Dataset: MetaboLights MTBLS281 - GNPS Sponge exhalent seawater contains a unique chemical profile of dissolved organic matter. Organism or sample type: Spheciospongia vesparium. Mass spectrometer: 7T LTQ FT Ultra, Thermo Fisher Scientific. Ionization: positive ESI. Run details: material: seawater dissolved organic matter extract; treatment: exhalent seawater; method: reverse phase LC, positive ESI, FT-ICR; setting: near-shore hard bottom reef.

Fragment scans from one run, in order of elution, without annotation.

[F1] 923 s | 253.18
 m/z (Th)   rel_int
===================
 125.0238        63
 143.1420        28
 146.9642        20
 148.1815        18
 149.0732        35
 165.2046        25
 170.0803        20
 171.1703        23
 175.1464        41
 177.1178        23
 179.1044        22
 180.0502        20
 189.0366        25
 190.0793        15
 191.0391        38
 192.9472        95
 194.2134        20
 195.0222        21
 196.9278        55
 203.1526        18
 207.0971       105
 209.1470        25
 211.0814        39
 217.1151       108
 221.0905        35
 225.0533        45
 235.0952       999
 236.0379        50

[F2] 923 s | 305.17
 m/z (Th)   rel_int
===================
 122.9743        26
 145.1519        47
 150.9358       168
 184.9789        25
 191.1241        60
 201.1895        48
 205.1172        26
 207.1201       183
 217.1915        31
 219.1246        31
 227.0906        34
 229.0451        33
 231.1004        41
 233.1744        28
 235.1584        27
 243.1763        27
 245.2184       111
 249.0488        72
 251.1181        24
 259.0479       201
 260.2329        28
 261.1444        71
 263.2577        73
 269.0953       165
 277.0926       121
 286.2094        75
 287.0276       999
 288.0848        60

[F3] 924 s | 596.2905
 m/z (Th)   rel_int
===================
 173.0362        23
 339.9886        11
 345.0898        25
 362.9056        18
 389.1745        63
 433.2168        75
 450.9861       241
 517.3635        11
 542.3411        11
 543.0217        14
 550.2429        12
 552.0386        25
 560.0142        20
 561.0316       999
 577.3066        23
 578.1580       171
 579.0402       866

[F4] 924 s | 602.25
 m/z (Th)   rel_int
===================
 257.1748        54
 345.1524        15
 367.1803        76
 368.2835        29
 385.0597       131
 386.0578        46
 429.2680        22
 455.1937       189
 456.2393        98
 457.2575        21
 473.1447       999
 474.2144       465
 475.2307        96
 520.1843        21
 524.4359        21
 539.2766        19
 541.4000        12
 548.2583        16
 556.2676        13
 557.1566        16
 558.2263        29
 566.2499        31
 567.2103        38
 583.3070       169
 584.1880       252
 585.2104        78
 586.3239        14
 602.2524        22

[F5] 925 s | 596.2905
 m/z (Th)   rel_int
===================
 327.3051        19
 346.2471        21
 364.1303        28
 390.2011        34
 433.2077        42
 434.1896       104
 450.7928        77
 451.4099        42
 452.1118       145
 470.2246        21
 471.1949        26
 485.1118        21
 498.7942        21
 534.1169        22
 535.3898        25
 536.2713        25
 543.1889        21
 551.0912        23
 551.8504        51
 553.2451        44
 554.1016        35
 560.9338       282
 561.4897        74
 562.1115       999
 578.3983        23
 579.1017       845
 580.0541       872
 588.0037        32

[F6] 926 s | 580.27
 m/z (Th)   rel_int
===================
 175.1316        21
 345.3492        70
 346.1541        21
 375.3998        21
 389.1917        48
 390.0830        23
 408.4450        21
 434.3383        53
 451.0103        37
 452.1219       125
 453.3039        31
 506.3867        27
 515.9232        31
 516.4628        20
 517.2848       139
 519.1417        42
 520.3500        39
 526.0720        48
 534.9938        60
 536.3167        37
 537.1186        26
 543.5783        21
 544.1829       110
 545.1445       109
 548.1866        40
 561.2310       197
 562.1520       999
 563.2053       225

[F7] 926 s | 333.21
 m/z (Th)   rel_int
===================
 150.9687        19
 167.0962        25
 188.9915        19
 191.2349        19
 201.1765        19
 203.2304        23
 206.1147        22
 209.0522        19
 223.1065        20
 245.1341        30
 255.1628        31
 259.0884        21
 269.0648        94
 271.0937        26
 273.0624        78
 275.1795        34
 279.2041        34
 283.2549        19
 287.0896       161
 288.0681        24
 289.2121        41
 291.2298        26
 297.2401       172
 301.1288        50
 305.1505        43
 306.1657        21
 315.0406       999
 315.8771        62

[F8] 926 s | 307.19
 m/z (Th)   rel_int
===================
 120.9618        14
 179.1524        22
 191.0202        22
 197.0356        14
 203.1324        20
 204.9537        16
 207.0757        21
 213.1440        20
 215.0359        23
 219.1275        34
 225.1070        24
 227.1102        15
 229.1263        38
 231.2372        30
 233.1595        66
 243.2210        52
 245.2744        17
 247.1417        84
 249.0581        50
 251.0626        45
 253.0798        18
 261.1094       176
 262.1819        18
 263.1786        16
 271.2029       147
 279.1263        48
 289.0935       999
 290.0108        54

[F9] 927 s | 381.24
 m/z (Th)   rel_int
===================
 246.1263        57
 247.1566       103
 248.1283       999
 335.1716        15
 345.1005        22
 348.9597        13
 363.0002       123

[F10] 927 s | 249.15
 m/z (Th)   rel_int
===================
 118.8649        20
 121.0477        30
 123.1236        26
 124.8814        17
 133.0982        24
 138.9578        37
 145.0497        22
 147.1341        18
 149.1781        30
 152.9104        24
 161.1231        43
 162.9814        24
 164.8952        19
 171.1136        19
 175.0367        47
 179.1036        24
 185.1341        32
 187.0628        51
 189.1077        79
 191.0871        27
 192.9325       147
 203.1515       216
 204.0486        34
 207.0321        87
 213.0986        99
 221.0533        87
 231.0679       999
 232.1130        29

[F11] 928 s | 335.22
 m/z (Th)   rel_int
===================
 134.9330        46
 163.0709        24
 165.1204        36
 185.1983        22
 197.1494        41
 199.1215        26
 207.0125        22
 211.1453        32
 231.1492        31
 239.1153        72
 243.0712        27
 254.9619        27
 257.1054        42
 259.0981        22
 261.1180        27
 263.2581        26
 271.2443        56
 273.1279        27
 275.2255        68
 277.2707        25
 281.1154       252
 289.1784       129
 290.1271        32
 291.1261        54
 299.1015       276
 303.0468        22
 307.0638        60
 317.0534       999

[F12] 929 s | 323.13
 m/z (Th)   rel_int
===================
 170.9979        20
 207.1762        19
 209.1348        17
 219.0968        26
 221.0635        24
 225.2110        14
 235.1651       206
 237.1032        16
 241.2167        21
 245.0731        45
 247.1206        16
 249.0981        22
 252.0411        32
 253.0578        42
 259.3020        20
 261.1768        15
 263.0319       999
 265.0610        15
 267.0275       139
 277.0203       638
 279.0616        46
 281.0681        20
 287.1853        47
 291.0308       107
 295.0744       429
 304.2001        27
 305.0677       496
 306.0784        25

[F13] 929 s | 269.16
 m/z (Th)   rel_int
===================
 123.0148        45
 132.9767        33
 135.1661        41
 147.0806        35
 149.0089        51
 175.1503        44
 179.0915        59
 189.1497        45
 191.2062        27
 193.1902        41
 197.2305        31
 199.0857       118
 201.0740        60
 205.2043        41
 207.2112        69
 209.2227        65
 211.0118        39
 212.9516        32
 217.0943       116
 219.0454        64
 222.9919        55
 225.0868        60
 227.0401        40
 233.1113       143
 237.0557        37
 241.2239        34
 251.1053       999
 252.1790        38

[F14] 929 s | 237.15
 m/z (Th)   rel_int
===================
 122.9006        24
 133.0843        26
 135.0631        25
 137.0789        19
 147.0746        21
 149.1252        29
 151.1643        35
 153.0273        58
 159.0787        25
 161.0302        33
 163.1355        50
 164.9999        46
 167.1642        20
 172.9833        44
 175.1094        63
 177.1171       166
 177.9349        18
 179.0665        55
 181.0252       123
 191.1336       162
 193.1127        31
 195.0591        60
 199.0901        21
 201.0954        59
 205.0575        18
 209.1096       116
 219.0506       999
 219.9817        20

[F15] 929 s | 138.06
 m/z (Th)   rel_int
===================
  56.0679        53
  68.9282       100
  80.9644        14
  93.9666        90
  94.9969       107
  95.9311       999
  97.0256       407
 107.0130        57
 107.8990       118
 110.0902       190
 110.9316        58
 118.1173        24
 120.0098       605
 121.1505        60

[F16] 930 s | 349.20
 m/z (Th)   rel_int
===================
 216.9680        18
 221.2535        24
 225.0537        33
 233.1046        21
 243.1651        18
 251.0969        19
 257.0524        19
 261.2428        19
 267.1790        19
 269.1916        16
 275.0644        16
 277.0777        19
 281.1622        17
 285.1635        57
 287.1436        27
 289.2013        43
 291.0777        34
 295.1794        20
 301.3657        16
 303.1092       127
 304.2482        26
 305.1405        40
 307.1217        22
 313.0644       186
 317.0980        19
 321.0582        17
 331.0949       999
 332.0370        60

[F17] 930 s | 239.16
 m/z (Th)   rel_int
===================
  98.8545        19
 111.0399        20
 123.0918        42
 125.0603        24
 126.9363        22
 133.1047        29
 135.1358        19
 140.9080       171
 149.1635        25
 151.1452        20
 153.0525        25
 161.1420        20
 163.0918        45
 165.0991        38
 177.0078        44
 179.0443       147
 179.9219        28
 181.1301        35
 183.1006        51
 193.0645        63
 193.9340        22
 195.0945        34
 197.1088        85
 202.9662        82
 207.1087       126
 211.1801        66
 221.0685       999
 222.1311        56

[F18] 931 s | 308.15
 m/z (Th)   rel_int
===================
 114.0025        56
 124.0395        22
 128.1082        29
 139.1641        26
 146.0306        20
 204.1217       999
 218.0945        68
 222.0575        27
 231.0865        39
 232.1293       257
 233.1330        19
 242.1822        37
 243.0921        25
 244.0088        26
 245.1260        21
 248.1705        34
 249.0265        50
 261.1229        44
 262.1739        66
 263.0384        48
 264.1161        27
 266.0525       128
 271.1294        34
 272.1014        32
 280.0643        31
 289.0657       148
 290.1480       310
 291.0117       106

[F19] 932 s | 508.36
 m/z (Th)   rel_int
===================
 210.0756        29
 234.2454        32
 359.3061        31
 368.1674        68
 376.4003        37
 394.2629       881
 395.1930       165
 399.2323        52
 400.3816        34
 420.4185        44
 426.9274        41
 431.2438        32
 436.2531       134
 437.3916        63
 444.9787       108
 446.4158        60
 447.0902        39
 454.3871        94
 455.1553        83
 463.2077        42
 464.1151       106
 465.1155       129
 470.2321        29
 472.2462       393
 473.1710       199
 490.2593       999
 491.0490       547
 499.4197        48

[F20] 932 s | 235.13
 m/z (Th)   rel_int
===================
 109.0475        24
 111.0303        25
 119.0171        26
 121.1245        36
 123.1010        26
 125.0769        24
 133.1680        34
 136.9646        34
 147.1590        51
 149.0960        63
 151.1375        27
 152.9977        20
 161.0173        89
 163.0291        57
 165.0683        24
 171.0731        34
 173.1900        38
 175.0669       146
 177.1087       694
 179.1531       244
 189.1133       260
 191.2194        92
 193.1174       147
 199.0275        68
 205.1872        25
 207.2282       115
 217.0491       999
 235.1300       288

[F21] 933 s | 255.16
 m/z (Th)   rel_int
===================
  95.0804        20
 124.9478        23
 135.1450        16
 136.8725        14
 149.1011        19
 151.0887        17
 155.0286        29
 163.1057        19
 173.1004        16
 177.1054        14
 179.0813        42
 181.0724        13
 185.1692        16
 191.0919        15
 195.0546        50
 199.1669        20
 201.1522        15
 205.1700        28
 209.0904       234
 210.0485        16
 211.0993        28
 212.0583        13
 213.0621        20
 218.9857       161
 227.1024        60
 236.2424        58
 237.0137       999
 238.0119        30

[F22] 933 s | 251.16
 m/z (Th)   rel_int
===================
 109.0702        19
 135.0327        23
 146.9902        28
 149.1057        25
 151.0723        21
 152.9734        26
 158.9997        30
 161.1903        18
 162.9149        36
 173.0906        35
 175.0755        49
 177.0449        70
 179.0547        28
 187.0993        35
 191.1736        96
 193.1318        54
 195.0495        40
 201.0689        44
 203.0733        21
 205.0063       143
 207.0793        42
 209.0759       110
 215.1297       135
 219.0924        34
 221.0656        23
 223.1139        55
 233.0261       999
 234.1794        19

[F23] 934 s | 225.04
 m/z (Th)   rel_int
===================
  88.9215        47
 100.0726        37
 106.9802        37
 121.1165        34
 128.0815        85
 130.1044        42
 136.9281       251
 146.9810        67
 153.0328       203
 155.0170        48
 160.9155        33
 163.0995        46
 165.0819       130
 166.9971        49
 168.9128       999
 178.1615        37
 178.9549       118
 181.1107        81
 182.0629        61
 183.1298        50
 189.0821       130
 196.1208        39
 197.1404       137
 206.0356       200
 207.0365       921
 208.1165        56
 209.9443        32
 225.0401       114

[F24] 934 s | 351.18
 m/z (Th)   rel_int
===================
 179.1391        37
 205.1374        35
 205.9996        26
 209.1829        21
 224.1600        59
 233.1661        20
 241.2728        21
 251.0453        37
 262.7924        25
 267.2208        20
 271.1699        20
 273.1189        35
 277.0726        50
 283.0317        27
 287.1664        62
 288.2457        28
 291.0353       102
 293.0466        33
 297.1816        43
 305.0524       109
 306.2441        78
 307.0739        25
 315.0431       163
 319.2622        24
 321.3579        22
 332.2294        59
 333.0619       999
 334.2285       115

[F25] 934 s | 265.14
 m/z (Th)   rel_int
===================
 118.9752        17
 135.0631        30
 147.1817        15
 153.0279        26
 160.9826        20
 173.1864        16
 175.0008        30
 176.9317        65
 179.0028        22
 187.0140        20
 189.0839        16
 193.0962        32
 195.1637        19
 201.1831        63
 205.0840       130
 207.1064        54
 211.0208        16
 215.0645        18
 219.0875       214
 220.1969        24
 221.1004        70
 222.2116        23
 223.0163        54
 229.0687       181
 237.0226       134
 247.0490       999
 248.1368        39
 249.9712        17

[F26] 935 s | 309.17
 m/z (Th)   rel_int
===================
 165.1559        23
 204.0210       241
 205.0255       144
 206.9394        22
 221.0055        31
 225.0739        20
 227.0212        29
 231.0966        30
 232.2381        55
 233.2439        53
 235.1433        30
 245.2403        38
 249.0932        88
 251.1489        24
 259.1087        23
 262.0844        32
 263.0742       117
 264.1027        25
 265.1414        23
 266.0929        23
 267.0967        59
 273.0805       176
 277.0487        43
 278.7932        24
 281.1130        69
 290.0880        62
 291.0417       999
 292.2008        37

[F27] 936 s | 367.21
 m/z (Th)   rel_int
===================
 191.0608        20
 214.9954        27
 221.0715        21
 239.1701        21
 245.1617        42
 248.9297        22
 265.1125        25
 267.1965        44
 285.0021        21
 287.1656       231
 288.1957        51
 293.1919        22
 303.1009        49
 307.1033        40
 313.1461        31
 318.9828        21
 321.0444       121
 322.0683        71
 324.2222        28
 331.1118       184
 332.0265        60
 335.1891        49
 339.0630        63
 348.0414        41
 349.0955       999
 350.1689       126
 350.7934        24
 367.2153        27

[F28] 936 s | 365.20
 m/z (Th)   rel_int
===================
 219.1858        20
 227.1585        19
 231.0858        25
 237.0494        24
 246.9895        18
 260.1252        19
 261.1687        23
 263.1379        31
 265.1247        28
 273.2698        21
 275.1776        23
 285.1560        36
 287.1644        21
 291.2271        26
 301.1535        28
 305.0871        47
 311.0784        43
 315.2378        20
 319.0810       124
 320.0980        65
 321.1029        29
 329.1321       147
 333.2487        28
 335.1247        31
 346.3028        53
 347.1039       999
 348.1915        83
 355.7516        29

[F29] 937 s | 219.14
 m/z (Th)   rel_int
===================
  83.0001        11
  94.9314       446
 106.9961        13
 118.9720        88
 123.1503        22
 127.0069        15
 133.0776        20
 135.0727        41
 136.9836        36
 144.9476        30
 147.0865        54
 157.0607        25
 159.0548       140
 161.0636        69
 162.0945        12
 163.1192        68
 173.0322       172
 174.1669        18
 174.9530        53
 175.9908        87
 176.9506       285
 183.1674        27
 187.0034        12
 188.9604        23
 191.0216       146
 201.0657       999
 202.0566        73
 203.0994       205

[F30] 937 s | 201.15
 m/z (Th)   rel_int
===================
  80.9678        50
  95.0701        32
 109.0970        12
 110.9317        15
 125.0956        56
 129.1657        55
 131.0011        11
 139.1664        28
 141.0823        48
 142.1588        15
 143.0432        11
 143.9666        20
 144.9729       116
 151.0913        94
 155.0492        49
 157.0257        79
 158.9986       167
 159.9098        47
 165.1192        12
 168.1506        22
 168.9088        41
 171.0079        14
 173.0117       266
 173.7902        25
 181.1465        24
 183.0176       999
 184.1932        12
 199.1804        13

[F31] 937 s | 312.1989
 m/z (Th)   rel_int
===================
 138.0348        34
 184.1143        60
 199.2558        35
 210.1806        20
 214.0593        26
 217.1039        36
 222.0900        23
 225.0748        74
 230.0954        20
 233.0838        32
 237.1078        48
 239.9846        20
 250.9193        22
 252.2940        82
 253.1956        27
 266.1874       220
 267.0285       505
 268.2675        61
 270.1296        81
 276.1661        79
 277.1479        35
 280.2224        46
 281.2747        34
 284.1281       119
 291.1789        20
 294.1146       999
 295.0050       328
 297.0851        31

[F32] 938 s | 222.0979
 m/z (Th)   rel_int
===================
  87.8880       192
  98.0524        28
 101.8765       101
 115.9998       119
 119.0594        24
 130.0314       224
 143.9742        48
 146.9848        48
 147.9611       800
 158.0962        34
 161.0069        40
 161.9455        50
 162.9910        67
 164.0108        25
 166.0951        26
 175.2218        29
 176.1804        36
 177.0841        19
 178.1218        64
 178.9926        76
 180.0636        97
 180.9751        16
 193.1098        17
 194.1026        60
 203.1422       141
 204.0195       999
 205.2044        18
 206.9667        19

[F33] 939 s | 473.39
 m/z (Th)   rel_int
===================
 157.9660        59
 245.0595        24
 285.2972        21
 328.3303        20
 344.9808        36
 346.2170        39
 375.2995        24
 378.2458       219
 395.2519        34
 396.2628       238
 397.2794        22
 409.1439        31
 410.2563        32
 411.1942        28
 414.2501       357
 415.2819        36
 416.9994        19
 419.2466        43
 427.1232       161
 428.1035        28
 429.0643        82
 429.9921        32
 437.1226       179
 441.1802        22
 445.2634        42
 454.7008        79
 455.2717       999
 456.2607        67

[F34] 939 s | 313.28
 m/z (Th)   rel_int
===================
 130.0805        70
 163.0759        16
 188.9240        18
 194.9081        13
 223.1067        13
 227.1235        10
 231.0658        28
 233.0096        19
 235.0506        23
 239.1098        28
 242.9746        22
 248.9136        21
 251.0333        13
 253.2407        53
 254.2603        10
 255.1568        33
 257.2054        12
 263.1925        12
 267.0288        69
 268.1193        56
 269.1133        51
 271.2452       999
 272.1259        12
 277.0833        71
 281.2264        26
 285.1166        74
 295.0410       458
 296.1203        62

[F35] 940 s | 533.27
 m/z (Th)   rel_int
===================
 205.1421        24
 245.2243        23
 249.1656        60
 256.9853        25
 267.0276       198
 372.9422        34
 405.1951        64
 413.3337        32
 419.2849        29
 423.8984        31
 435.2652        28
 441.3569        37
 451.7603        26
 465.2426        26
 469.1000        41
 471.3298        44
 472.2105        26
 472.7590        41
 475.1501        31
 485.3203        40
 487.3295        64
 488.9222        41
 496.2411        36
 497.1756       194
 514.1953        59
 515.1331       999
 516.0931       138
 524.0410        40

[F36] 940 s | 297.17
 m/z (Th)   rel_int
===================
 169.1270        43
 173.1879        25
 181.1015        30
 186.8472        23
 195.1459        30
 197.1613        32
 199.1396        36
 209.0559        28
 211.2041        34
 215.1686        25
 221.0072        24
 223.0417        39
 232.9690        24
 235.1130        84
 237.1057       122
 239.0551        40
 240.9991        29
 243.2811        34
 251.0818       267
 252.1837        49
 252.9363        28
 255.1805        56
 261.1488       175
 269.0614       142
 278.2151        57
 279.0375       999
 280.0554       119
 282.1912        42

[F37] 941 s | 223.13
 m/z (Th)   rel_int
===================
 109.1475        19
 116.0807        18
 121.1220        22
 123.0572        20
 130.9003        17
 135.0531        74
 137.1836        20
 139.0081        46
 140.8499        19
 147.0484        22
 148.0238        47
 149.1015        91
 153.0222        20
 159.0558        49
 163.0472       194
 165.0337        71
 166.9836        30
 177.0453       206
 178.1063        20
 179.1640        35
 180.0320        18
 181.1187        88
 187.0540        48
 193.1917        28
 194.0533        21
 195.0276       116
 205.0204       999
 205.8537        39

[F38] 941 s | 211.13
 m/z (Th)   rel_int
===================
  82.9782        21
  96.9305        22
  98.9489        45
 111.0899        71
 112.8952        20
 124.9408        33
 126.9363        35
 133.0961        44
 137.0554        19
 139.0376        93
 147.0559        68
 149.0744        29
 150.9321        79
 152.0183        21
 153.1532        23
 154.9058        29
 157.1538        29
 164.9637        68
 165.9983        20
 167.0443        48
 169.0632        99
 175.0252       140
 179.0188        23
 181.0604        22
 183.1397        73
 193.0707       999
 194.2011        37
 196.1179        41

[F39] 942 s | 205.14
 m/z (Th)   rel_int
===================
  94.9986        10
  96.9580        11
  98.9649        14
 116.8794        12
 119.1260        27
 123.0400        69
 133.0007        14
 134.9058        45
 136.9896        48
 143.1153        15
 144.9894       426
 146.9927        52
 148.9009        62
 156.9639        11
 159.0866       161
 161.0871       114
 162.0433        15
 162.9874       616
 164.8497        12
 169.0563        51
 175.0864        66
 177.0303       229
 187.0337       999
 187.9167        43
 190.1508        24
 196.1057        12

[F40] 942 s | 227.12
 m/z (Th)   rel_int
===================
  92.9757        15
 109.0593        20
 120.9658        21
 123.0537        30
 125.0739        22
 127.0619        25
 135.0973        15
 139.0539        19
 147.0596        25
 149.1110        15
 152.9523        24
 163.1961        41
 167.1382       101
 167.9977       100
 169.0478       114
 171.0394       116
 173.1412        17
 177.1605        12
 181.0602       152
 182.0688        18
 183.0786        30
 185.0044       126
 191.2261       116
 195.1153        78
 198.9945       145
 209.0664       999
 210.1280        20
 212.1468        40

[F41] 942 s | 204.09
 m/z (Th)   rel_int
===================
  84.0756        27
  95.9117        23
  98.0937        12
 116.0343        16
 125.9319       481
 128.1651        11
 130.1673        12
 137.9547       119
 145.0083        11
 148.0412        20
 158.1065        20
 159.0855        26
 160.0434        50
 162.0376       116
 163.0490        13
 167.9228       272
 172.0782        27
 175.1542        11
 176.1002       126
 185.9942       999
 187.0734        17
 189.0075        32

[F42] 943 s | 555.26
 m/z (Th)   rel_int
===================
 289.1357       257
 300.2203        37
 329.3621        47
 333.2256        41
 390.0081        40
 395.1064        35
 409.3291        42
 426.6642        56
 427.2283        68
 445.0774        48
 469.2355        52
 491.1669       100
 492.9626        51
 495.0705        50
 500.9652        81
 501.4725        42
 508.9967       181
 510.3061        36
 511.1936        43
 513.4074        70
 515.8608        45
 519.2432       236
 520.3962        48
 522.6588        58
 536.3055       262
 537.0721       999
 537.8699        85
 538.4355        44

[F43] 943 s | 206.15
 m/z (Th)   rel_int
===================
  86.9334       999
  87.8862       634
 117.0152        25
 128.1677        17
 132.0997        19
 132.8857        23
 134.9783        30
 141.9054        23
 143.9891        20
 144.9854        32
 146.1255       257
 150.1207        65
 158.9109        24
 160.1680       144
 161.0844        50
 162.2033        59
 163.1554        70
 164.0215       453
 165.1213        37
 166.1203        15
 172.0819        23
 177.0321        37
 177.9631       187
 184.9421        40
 188.0302       775
 189.1798        44
 191.1389        40
 196.9022        27

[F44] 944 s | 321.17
 m/z (Th)   rel_int
===================
 165.1662        17
 174.1941        15
 194.0895        17
 201.1240        18
 215.0279        24
 217.1520        23
 219.2047        29
 221.0814        16
 231.1851        17
 233.0643       153
 239.1602        29
 243.2206        15
 247.2154        15
 249.1402        15
 256.9186        35
 259.1612        27
 261.1426        31
 263.1478        21
 267.2025        49
 275.0435       112
 276.0613        15
 276.7378        41
 279.1456        20
 285.1821       157
 289.9517        19
 293.0652        45
 303.0724       999
 304.2420        22

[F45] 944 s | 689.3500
 m/z (Th)   rel_int
===================
 389.3648        64
 393.2960        47
 401.0941        46
 409.0735        52
 417.0777        75
 457.2801        50
 561.3035       100
 571.1448        77
 578.4969        58
 589.0536        56
 590.9539        67
 611.5186        57
 612.9541        76
 618.1526        93
 627.0415        91
 628.8568        71
 635.3970        47
 643.1002        84
 644.1767        69
 645.0793       174
 646.1766        47
 653.1511       311
 653.7380        66
 660.4135        49
 661.5424        74
 670.3173       151
 671.1057       999
 672.0775       238

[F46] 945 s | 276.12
 m/z (Th)   rel_int
===================
 168.2009        19
 176.1128        29
 185.0141        16
 188.2174        17
 189.1028        34
 196.1576        27
 200.1019        16
 204.1796        15
 205.1407        40
 206.1120        41
 215.2731        31
 216.1522        74
 217.1010        75
 220.0933        39
 226.0580        21
 230.1590       157
 231.1802        58
 231.9984        89
 233.2312        29
 234.1710       100
 240.1732        54
 244.1010       103
 245.1807        15
 245.7614        32
 248.0959       143
 257.0576        72
 258.1135       999
 258.8732        51

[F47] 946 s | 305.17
 m/z (Th)   rel_int
===================
 177.1119        18
 189.2416        22
 199.2346        16
 213.0850        27
 215.1274        28
 217.1318        31
 219.1022        27
 223.0850        25
 227.0218        24
 229.2296        44
 231.0643        38
 235.0908        20
 241.0613        43
 243.0579        41
 245.0487        72
 247.0492        61
 249.2162        26
 250.9635        30
 259.2059       110
 260.0570        21
 261.2325        74
 263.2053       101
 269.0677       129
 273.0160        21
 277.1433        47
 286.1928        40
 287.0277       999
 288.0844        24

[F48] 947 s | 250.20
 m/z (Th)   rel_int
===================
 104.9861        85
 129.1107        31
 137.9779        33
 139.0594        32
 148.1131        31
 150.1648        41
 154.1032        32
 160.1527        28
 163.0492        56
 164.0885        41
 172.1599        32
 176.0969        24
 180.1028        27
 186.0936        23
 187.9625        38
 190.1817       102
 191.1097        51
 192.0060        55
 194.0613        93
 201.1897        22
 204.0693       241
 204.9762       110
 208.0554        93
 214.0482       110
 217.9531        31
 222.1443        96
 232.0296       999
 233.0966       153

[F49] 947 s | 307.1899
 m/z (Th)   rel_int
===================
 111.0266        16
 150.9642        17
 179.1471        30
 191.1289        21
 201.1021        23
 205.1630        22
 207.1572        29
 216.8831        20
 219.0690        25
 223.1620        19
 227.1252        33
 229.2052        43
 233.1683        96
 243.1717        58
 245.2186        31
 247.1343        64
 249.1289        23
 251.0603       176
 253.2271        18
 261.0823       134
 262.2636        22
 263.2199        25
 265.1250        57
 271.1360       163
 275.0370        22
 279.1230        47
 289.0241       999
 289.9955        67

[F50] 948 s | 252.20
 m/z (Th)   rel_int
===================
 136.8607        31
 165.0367        17
 173.1855        19
 181.2143        17
 182.1700        26
 188.1673        40
 189.1590        33
 191.0695        34
 192.0827        76
 193.1066        29
 194.0574        28
 196.1506        33
 205.9994       198
 207.0641       924
 207.9593        43
 209.1218        16
 210.0871        96
 210.9536        21
 216.0837        57
 220.0579        57
 222.9262       115
 224.2641        31
 230.8289        26
 234.1627       999
 234.9955       141
 236.1339        29
 237.2044        29
 238.1087        18

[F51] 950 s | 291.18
 m/z (Th)   rel_int
===================
 145.0541        41
 156.9335        14
 163.0701       106
 163.8730        19
 173.0563        49
 177.1316        14
 189.1614        14
 191.1651        15
 195.0657        16
 198.9616        17
 205.1399        14
 213.2529        13
 217.0504       200
 221.1918        16
 227.2320        15
 231.1074        51
 233.0500        22
 235.0514        20
 245.0682        84
 247.0966        37
 249.1499        35
 255.1132       132
 258.8856        22
 261.1862        18
 263.1890        43
 271.9161        42
 272.9901       999
 274.1574        15
